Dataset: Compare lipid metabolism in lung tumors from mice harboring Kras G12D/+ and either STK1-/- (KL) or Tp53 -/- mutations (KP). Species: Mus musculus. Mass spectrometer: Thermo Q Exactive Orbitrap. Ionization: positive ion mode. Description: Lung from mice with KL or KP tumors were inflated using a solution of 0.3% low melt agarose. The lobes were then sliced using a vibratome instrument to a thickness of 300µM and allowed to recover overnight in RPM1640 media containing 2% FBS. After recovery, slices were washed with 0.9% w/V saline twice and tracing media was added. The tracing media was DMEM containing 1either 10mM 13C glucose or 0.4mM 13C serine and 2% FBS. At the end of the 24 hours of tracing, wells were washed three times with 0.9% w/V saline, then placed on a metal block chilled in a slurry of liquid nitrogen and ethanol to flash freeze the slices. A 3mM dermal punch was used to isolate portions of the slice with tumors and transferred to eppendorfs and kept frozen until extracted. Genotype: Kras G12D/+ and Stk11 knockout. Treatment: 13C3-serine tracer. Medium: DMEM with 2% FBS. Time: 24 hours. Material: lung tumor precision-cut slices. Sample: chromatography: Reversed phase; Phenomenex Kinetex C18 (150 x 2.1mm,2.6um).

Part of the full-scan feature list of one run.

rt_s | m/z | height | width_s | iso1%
836 | 1010.911 | 1.7e6 | 20 | -
836 | 693.543 | 1.4e6 | 5 | 47
836 | 672.564 | 1.3e6 | 6 | -
836 | 830.663 | 1.1e6 | 6 | -
836 | 853.687 | 9.5e5 | 10 | -
836 | 868.848 | 8.7e5 | 14 | 56
837 | 782.761 | 1.9e6 | 17 | -
837 | 876.647 | 1.1e6 | 6 | -
837 | 722.594 | 8.8e5 | 10 | -
837 | 817.669 | 6.5e5 | 7 | -
838 | 671.561 | 2.3e6 | 5 | -
838 | 1001.837 | 1.7e6 | 31 | -
838 | 684.650 | 1.3e6 | 7 | 61
838 | 800.753 | 1.2e6 | 13 | 39
838 | 1506.269 | 7.2e5 | 5 | 89
838 | 798.683 | 6.5e5 | 13 | -
838 | 932.807 | 2.9e6 | 28 | 67
838 | 632.635 | 2.8e6 | 5 | 48
838 | 714.603 | 2.5e6 | 7 | 54
838 | 702.567 | 1.6e6 | 5 | -
838 | 886.858 | 1.5e6 | 10 | -
838 | 978.776 | 1.4e6 | 4 | 61
838 | 828.745 | 1.3e6 | 9 | -
838 | 850.653 | 9.5e5 | 5 | 58
838 | 884.827 | 8.9e5 | 11 | 75
838 | 783.763 | 8.8e5 | 16 | -
838 | 641.551 | 8.0e5 | 6 | -
838 | 760.621 | 7.8e5 | 4 | -
838 | 778.658 | 6.6e5 | 5 | -
838 | 977.756 | 6.4e5 | 7 | -
839 | 918.695 | 4.1e6 | 7 | 58
839 | 665.592 | 2.3e6 | 6 | 28
839 | 658.577 | 2.3e6 | 5 | 43
839 | 667.506 | 2.2e6 | 5 | 50
839 | 852.683 | 1.5e6 | 9 | -
839 | 721.591 | 1.5e6 | 14 | -
839 | 894.735 | 1.3e6 | 14 | -
839 | 660.629 | 1.1e6 | 5 | 35
839 | 615.580 | 1.0e6 | 6 | -
839 | 524.476 | 9.0e5 | 12 | -
